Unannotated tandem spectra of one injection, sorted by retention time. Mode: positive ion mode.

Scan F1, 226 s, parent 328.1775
strong (>30%): 328.1772
medium (5-30%): 70.0647 82.0523 128.1075 213.1247 218.1297 248.1396 300.1828 326.2085
weak (<5%): 116.0706 189.1139

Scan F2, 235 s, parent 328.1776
strong (>30%): 328.1773
medium (5-30%): 70.0648 82.0521 128.1076 168.0535 218.1295 248.1401 326.2072
weak (<5%): 208.1444

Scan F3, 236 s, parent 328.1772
strong (>30%): 328.1766
medium (5-30%): 70.0646 82.0520 86.0958 128.1065 136.0626 213.1235 218.1288 300.1815

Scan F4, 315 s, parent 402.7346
strong (>30%): 116.0707
medium (5-30%): 70.0647

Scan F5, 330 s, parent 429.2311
strong (>30%): 70.0647 215.1395 263.1392 429.2302
medium (5-30%): 116.0701 209.1072 237.1020
weak (<5%): 166.0867 306.1611

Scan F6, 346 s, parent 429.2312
strong (>30%): 70.0646 215.1397 263.1393
medium (5-30%): 72.0801 171.0904 209.1077 220.0764 237.1032 356.6940 429.2322
weak (<5%): 166.0862

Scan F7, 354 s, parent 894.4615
strong (>30%): 894.4625
weak (<5%): 466.2407 579.3229 872.4496 885.9555

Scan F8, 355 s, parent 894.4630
strong (>30%): 894.4619
weak (<5%): 466.2416 579.3260 872.4471 885.9542

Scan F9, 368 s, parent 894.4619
strong (>30%): 894.4624
weak (<5%): 466.2409 579.3256 678.3945 872.4501 885.9561

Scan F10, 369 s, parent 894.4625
strong (>30%): 894.4630
weak (<5%): 466.2418 579.3257 678.3947 872.4504 885.9581

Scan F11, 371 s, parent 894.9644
strong (>30%): 894.9635
weak (<5%): 466.2409 579.3259 872.4508 885.9569

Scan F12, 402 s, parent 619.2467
strong (>30%): 70.0646 116.0709 232.0643 357.1122 504.1806 619.2426
medium (5-30%): 217.1341 260.0597 326.2087 360.1913 476.1857

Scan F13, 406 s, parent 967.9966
strong (>30%): 967.9926
weak (<5%): 613.3085 946.4805 959.4847

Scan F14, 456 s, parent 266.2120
strong (>30%): 266.2113
medium (5-30%): 84.0804 103.0535 121.0652 131.0486 182.1897

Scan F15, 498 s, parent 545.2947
strong (>30%): 545.2949
medium (5-30%): 138.0528 237.1217 448.2410
weak (<5%): 70.0640

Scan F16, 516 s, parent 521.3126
strong (>30%): 105.0332 235.1191 521.3111
medium (5-30%): 162.1018

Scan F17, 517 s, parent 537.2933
strong (>30%): 537.2916
medium (5-30%): 105.0336 121.0648 277.1153

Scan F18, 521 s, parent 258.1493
strong (>30%): 258.1491
medium (5-30%): 144.0448 159.0678 184.0763

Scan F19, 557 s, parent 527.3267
strong (>30%): 256.1700 272.1649
medium (5-30%): 257.1732

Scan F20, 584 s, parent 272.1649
strong (>30%): 272.1647
medium (5-30%): 144.0815 172.0759 184.0762 198.0917 212.1059
weak (<5%): 130.0647

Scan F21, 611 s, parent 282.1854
strong (>30%): 173.0832 184.0764 198.0911 282.1855
medium (5-30%): 135.0805 159.0681

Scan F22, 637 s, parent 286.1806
strong (>30%): 286.1802
medium (5-30%): 159.0676 172.0760 175.0627 184.0757 198.0920
weak (<5%): 116.0487 144.0444 186.0917 212.1073

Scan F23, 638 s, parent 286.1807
strong (>30%): 286.1803
medium (5-30%): 130.0652 159.0678 172.0756 175.0623 184.0764 198.0910 284.1261
weak (<5%): 144.0443 186.0901

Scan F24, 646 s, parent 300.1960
strong (>30%): 300.1951
medium (5-30%): 173.0831 184.0760 189.0774 198.0910 212.1057
weak (<5%): 130.0641 252.2684 298.1821

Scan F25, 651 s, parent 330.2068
strong (>30%): 298.1806
medium (5-30%): 130.0648 196.0759 210.0915

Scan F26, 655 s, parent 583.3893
strong (>30%): 284.2010 300.1958
medium (5-30%): 285.2042 301.1991

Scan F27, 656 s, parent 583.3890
strong (>30%): 284.2012 300.1958
medium (5-30%): 285.2041 301.1990

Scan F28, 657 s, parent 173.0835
strong (>30%): 144.0810 173.0834
medium (5-30%): 77.0381 130.0645

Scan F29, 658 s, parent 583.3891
strong (>30%): 284.2019 300.1964
medium (5-30%): 285.2046 301.1994

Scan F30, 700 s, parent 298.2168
strong (>30%): 159.0676 172.0763 298.2168
medium (5-30%): 130.0656 144.0806 184.0761 186.0912 198.0917 212.1071
weak (<5%): 200.1061

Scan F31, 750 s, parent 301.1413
strong (>30%): 301.1417
medium (5-30%): 173.0837 189.0798
weak (<5%): 176.0706 186.0914 202.0868

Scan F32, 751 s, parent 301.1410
strong (>30%): 301.1416
medium (5-30%): 173.0836
weak (<5%): 130.0655 189.0790 212.1070

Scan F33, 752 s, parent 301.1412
strong (>30%): 301.1413
weak (<5%): 144.0808 173.0841 176.0709 189.0776

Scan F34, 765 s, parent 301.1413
strong (>30%): 301.1410
medium (5-30%): 173.0832 198.0918
weak (<5%): 176.0706 186.0922

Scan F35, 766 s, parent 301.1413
strong (>30%): 301.1413
medium (5-30%): 173.0834 198.0917
weak (<5%): 130.0657

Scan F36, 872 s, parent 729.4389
strong (>30%): 315.1060 729.4384
medium (5-30%): 333.1185 437.3256

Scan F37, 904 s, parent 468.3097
strong (>30%): 300.1967 468.3107
medium (5-30%): 173.0838 186.0912 198.0915 200.0712 228.1029

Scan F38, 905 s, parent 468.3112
strong (>30%): 300.1963 468.3101
medium (5-30%): 173.0835 186.0917 200.0716 228.1029
weak (<5%): 198.0920

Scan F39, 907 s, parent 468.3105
strong (>30%): 300.1962 468.3113
medium (5-30%): 173.0827 186.0919 198.0917 200.0701
weak (<5%): 228.1005

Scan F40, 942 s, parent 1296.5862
strong (>30%): 659.2872 660.2917 1296.5874
medium (5-30%): 977.9362
weak (<5%): 637.3068

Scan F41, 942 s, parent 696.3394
strong (>30%): 581.2439 637.3043
medium (5-30%): 147.1176 337.0248 393.0873 525.1800 659.2869
weak (<5%): 239.0491

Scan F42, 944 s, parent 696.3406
strong (>30%): 393.0862 581.2422 637.3043
medium (5-30%): 147.1167 337.0242 525.1802 659.2871

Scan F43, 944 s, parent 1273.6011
strong (>30%): 637.3049 638.3079 1273.5990
medium (5-30%): 581.2422

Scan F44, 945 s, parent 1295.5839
strong (>30%): 659.2862 660.2892 1295.5800
medium (5-30%): 637.3061 977.9332 1293.5990

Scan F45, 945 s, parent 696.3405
strong (>30%): 393.0862 581.2420 637.3026
medium (5-30%): 147.1166 337.0240 525.1797 659.2854

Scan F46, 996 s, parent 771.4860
strong (>30%): 315.1058 771.4852
medium (5-30%): 253.1778 479.3696

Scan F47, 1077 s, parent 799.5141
strong (>30%): 315.1058 799.5157
medium (5-30%): 507.4030
weak (<5%): 267.1913

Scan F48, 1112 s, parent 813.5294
strong (>30%): 315.1050 813.5323
medium (5-30%): 267.1928 521.4183

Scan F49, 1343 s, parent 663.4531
strong (>30%): 439.2050 495.2670 663.4539
medium (5-30%): 383.1428 607.3923
weak (<5%): 115.0880

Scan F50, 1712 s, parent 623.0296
strong (>30%): 331.9561 393.9700 540.0066
medium (5-30%): 125.9920 269.9358 289.9421 351.9607

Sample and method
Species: Burkholderia thailandensis
Instrument: impact II
Preparation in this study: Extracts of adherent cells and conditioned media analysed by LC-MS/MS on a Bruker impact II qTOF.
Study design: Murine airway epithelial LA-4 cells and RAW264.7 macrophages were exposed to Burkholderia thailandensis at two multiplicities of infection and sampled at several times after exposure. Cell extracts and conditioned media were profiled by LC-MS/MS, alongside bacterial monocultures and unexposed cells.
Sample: material: bacterial culture extract; strain: E264
Project: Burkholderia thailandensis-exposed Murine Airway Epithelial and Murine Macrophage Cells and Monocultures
